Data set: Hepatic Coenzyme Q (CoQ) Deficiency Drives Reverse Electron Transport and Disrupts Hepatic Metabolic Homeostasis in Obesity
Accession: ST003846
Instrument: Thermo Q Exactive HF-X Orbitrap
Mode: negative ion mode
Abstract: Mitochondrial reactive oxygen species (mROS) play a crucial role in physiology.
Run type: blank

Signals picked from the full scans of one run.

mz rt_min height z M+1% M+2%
224.024 12.53 7.5e3 - - -
177.903 12.53 6.8e3 - - -
178.903 12.55 2.5e4 - - -
140.956 12.55 1.0e4 - - -
358.946 12.55 5.7e3 - - -
276.875 12.55 5.6e3 - - -
71.014 12.57 6.0e3 - - -
526.966 12.60 1.6e4 - - -
141.109 12.60 1.3e4 - - -
90.924 12.60 1.2e4 - - -
219.010 12.60 5.1e3 - - -
138.860 12.62 2.1e4 - - -
140.956 12.62 1.0e4 - - -
362.903 12.62 6.6e3 - - -
201.114 12.62 6.3e3 - - -
417.322 12.62 5.7e3 - - -
158.989 12.62 5.6e3 - - -
260.953 12.64 9.5e3 - - -
253.217 12.67 7.6e3 - - -
302.999 12.67 6.6e3 - - -
230.766 12.69 4.8e4 - - -
486.974 12.69 3.8e4 - - -
140.986 12.69 3.1e4 - - -
422.915 12.69 2.7e4 - - -
504.918 12.69 1.7e4 - - -
236.759 12.69 1.7e4 - - -
216.944 12.69 1.5e4 - - -
520.949 12.69 1.4e4 - - -
157.873 12.69 1.3e4 - - -
141.078 12.69 1.2e4 - - -
185.119 12.69 8.4e3 - - -
402.895 12.69 7.3e3 - - -
270.856 12.69 7.2e3 - - -
173.046 12.69 7.0e3 - - -
123.020 12.69 6.5e3 - - -
175.962 12.69 5.7e3 - - -
234.762 12.71 3.9e4 - - -
421.002 12.71 3.7e4 - - -
414.985 12.71 2.3e4 - - -
218.999 12.71 2.2e4 - - -
387.026 12.71 1.4e4 - - -
534.896 12.71 1.2e4 - - -
562.960 12.71 1.1e4 - - -
592.938 12.71 7.8e3 - - -
405.974 12.71 7.5e3 - - -
224.993 12.71 6.7e3 - - -
148.950 12.71 5.6e3 - - -
374.993 12.73 3.3e4 - - -
332.982 12.73 2.3e4 - - -
257.999 12.73 1.4e4 - - -
528.879 12.73 1.0e4 - - -
175.061 12.73 9.4e3 - - -
586.921 12.73 9.3e3 - - -
503.005 12.73 8.7e3 - - -
129.019 12.73 8.7e3 - - -
216.830 12.73 7.9e3 - - -
580.905 12.73 7.4e3 - - -
363.964 12.73 7.3e3 - - -
159.103 12.73 7.2e3 - - -
176.818 12.73 7.1e3 - - -
354.925 12.73 7.1e3 - - -
216.887 12.73 6.6e3 - - -
463.012 12.76 2.6e4 - - -
274.940 12.76 1.6e4 - - -
480.957 12.76 1.5e4 - - -
496.988 12.76 1.5e4 - - -
340.002 12.76 1.2e4 - - -
544.910 12.76 9.4e3 - - -
227.794 12.76 8.3e3 - - -
486.869 12.76 8.1e3 - - -
201.077 12.76 7.2e3 - - -
281.960 12.76 7.2e3 - - -
217.120 12.76 6.7e3 - - -
182.922 12.76 6.4e3 - - -
498.902 12.76 6.2e3 - - -
187.101 12.76 5.9e3 - - -
116.918 12.78 2.4e4 - - -
438.946 12.78 2.1e4 - - -
446.876 12.78 1.5e4 - - -
568.977 12.78 1.1e4 - - -
427.019 12.78 9.5e3 - - -
194.877 12.78 6.9e3 - - -
398.954 12.80 2.0e4 - - -
72.993 12.80 5.3e3 - - -
114.920 12.82 5.2e4 - - -
510.935 12.82 2.1e4 - - -
115.004 12.82 1.8e4 - - -
456.996 12.82 1.3e4 - - -
214.798 12.82 1.2e4 - - -
161.046 12.82 9.7e3 - - -
178.815 12.82 7.6e3 - - -
160.908 12.85 5.0e4 - - -
212.800 12.85 1.6e4 - - -
140.987 12.85 1.4e4 - - -
135.030 12.85 1.2e4 - - -
313.897 12.85 1.1e4 - - -
172.918 12.85 9.5e3 - - -
216.796 12.85 7.4e3 - - -
314.894 12.88 5.5e4 - - -
312.898 12.88 5.4e4 - - -
